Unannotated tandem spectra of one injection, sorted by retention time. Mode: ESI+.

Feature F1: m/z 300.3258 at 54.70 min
DOMINANT (>60%): m/z 57.0010,281.9890
MAJOR (25-60%): m/z 69.0270,70.9990,74.0160,83.1060,97.0441,114.0291,149.0641,227.0881,239.8161,240.2420,265.2541,284.1230
MINOR (5-25%): m/z 42.9451,72.9571,88.0350,89.0860,109.1421,120.9801,125.0090,163.0701,182.9400,200.0420,205.1270,254.9621,258.0070,283.7000

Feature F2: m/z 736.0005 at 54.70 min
DOMINANT (>60%): m/z 102.0790
MAJOR (25-60%): m/z 74.0520,551.9570
MINOR (5-25%): m/z 88.1040,383.7681,440.7630,467.7340,497.5240,509.5431,509.9070,510.2890,512.0480,517.0870,524.9261,584.0440,620.8381,718.4920,721.5180
TRACE (<5%): m/z 429.8241,482.7860,525.6430,538.6020

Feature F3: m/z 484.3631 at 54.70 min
DOMINANT (>60%): m/z 102.0751
MAJOR (25-60%): m/z 101.0160
MINOR (5-25%): m/z 56.8930,85.0251,85.9630,88.0810,89.1260,123.1370,133.0850,174.9080,280.2071,327.0520,355.2190,400.8020,467.4180
TRACE (<5%): m/z 270.9420,284.9130,288.1000,356.7150,426.9400,467.8430

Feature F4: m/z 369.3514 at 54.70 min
DOMINANT (>60%): m/z 111.0760,129.0220
MAJOR (25-60%): m/z 73.0290,91.0200,101.0701,147.0020,285.0440,357.8200
MINOR (5-25%): m/z 56.9621,71.0561,83.1121,149.0101,151.0910,167.0120,168.9570,268.9991,301.0120,355.0560
TRACE (<5%): m/z 54.9820,299.0720

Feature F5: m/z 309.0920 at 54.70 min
DOMINANT (>60%): m/z 59.0101
MINOR (5-25%): m/z 56.9210,117.1200,123.0411

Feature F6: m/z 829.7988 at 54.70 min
DOMINANT (>60%): m/z 571.5910
MAJOR (25-60%): m/z 184.0261,524.4520,570.5140,572.0030
MINOR (5-25%): m/z 85.0301,86.0650,97.0841,108.9910,118.8991,121.0400,147.0040,162.1700,197.2010,250.9910,273.3010,422.9850,489.2891,523.3021,524.7540,551.0670,563.7100,602.3690,614.9320,647.4631,668.7520,771.4130
TRACE (<5%): m/z 509.9800

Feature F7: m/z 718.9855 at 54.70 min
DOMINANT (>60%): m/z 386.7190,401.9240,471.8730,513.9240,524.8420
MAJOR (25-60%): m/z 88.1140,356.7340,384.6930,387.9350,428.8070,429.8000,442.6841,443.6680,444.9691,470.9530,484.9600,486.8330,496.7950,511.7620,512.9261,517.7950,545.9370,552.9040,566.9380,580.9951,581.6310
MINOR (5-25%): m/z 497.2331,528.9641

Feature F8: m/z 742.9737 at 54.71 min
DOMINANT (>60%): m/z 510.7890,537.9370,619.9641
MAJOR (25-60%): m/z 411.6630,495.7310
MINOR (5-25%): m/z 184.1271,355.7740,383.9880,398.8840,399.9640,441.1620,452.4000,452.9250,453.8391,468.3340,468.8260,482.8080,483.8260,511.2560,524.9220,560.8180,577.8850,700.8020
TRACE (<5%): m/z 510.2190,513.8510,537.3920,551.6780,658.7451

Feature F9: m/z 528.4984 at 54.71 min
DOMINANT (>60%): m/z 102.1350
MAJOR (25-60%): m/z 184.0190
MINOR (5-25%): m/z 103.0871,103.9630
TRACE (<5%): m/z 511.3121

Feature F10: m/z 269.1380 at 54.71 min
DOMINANT (>60%): m/z 99.0841,100.1020
MAJOR (25-60%): m/z 54.8961
MINOR (5-25%): m/z 55.9550,57.0210,88.1211,158.1050
TRACE (<5%): m/z 71.0141,81.0190,213.2471

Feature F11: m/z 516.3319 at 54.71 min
DOMINANT (>60%): m/z 119.0530
MAJOR (25-60%): m/z 89.0750,327.2361
MINOR (5-25%): m/z 56.9500,85.0841,127.0600,135.1061,135.9300,159.1870,204.8030,355.1000,369.2960,379.2150,381.9200,422.1960,456.2060,459.2150,472.1651,499.2080,499.5250,500.8331
TRACE (<5%): m/z 96.9840,129.9601,253.8490,290.2811,320.0430,367.3370,442.5350

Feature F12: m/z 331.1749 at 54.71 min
DOMINANT (>60%): m/z 98.9940
MINOR (5-25%): m/z 56.9900,73.0260,81.0251,89.0200,91.0871,117.0731,149.0540,160.9870,174.9500,202.9130,229.1220,271.1080,313.3381
TRACE (<5%): m/z 71.0751,83.0400,96.9510,108.0350,109.0640,176.9351

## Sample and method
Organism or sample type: Homo sapiens
Acquired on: Orbitrap Eclipse
Material: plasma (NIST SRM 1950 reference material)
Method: MS/MS in quadrupole linear ion trap
Dataset: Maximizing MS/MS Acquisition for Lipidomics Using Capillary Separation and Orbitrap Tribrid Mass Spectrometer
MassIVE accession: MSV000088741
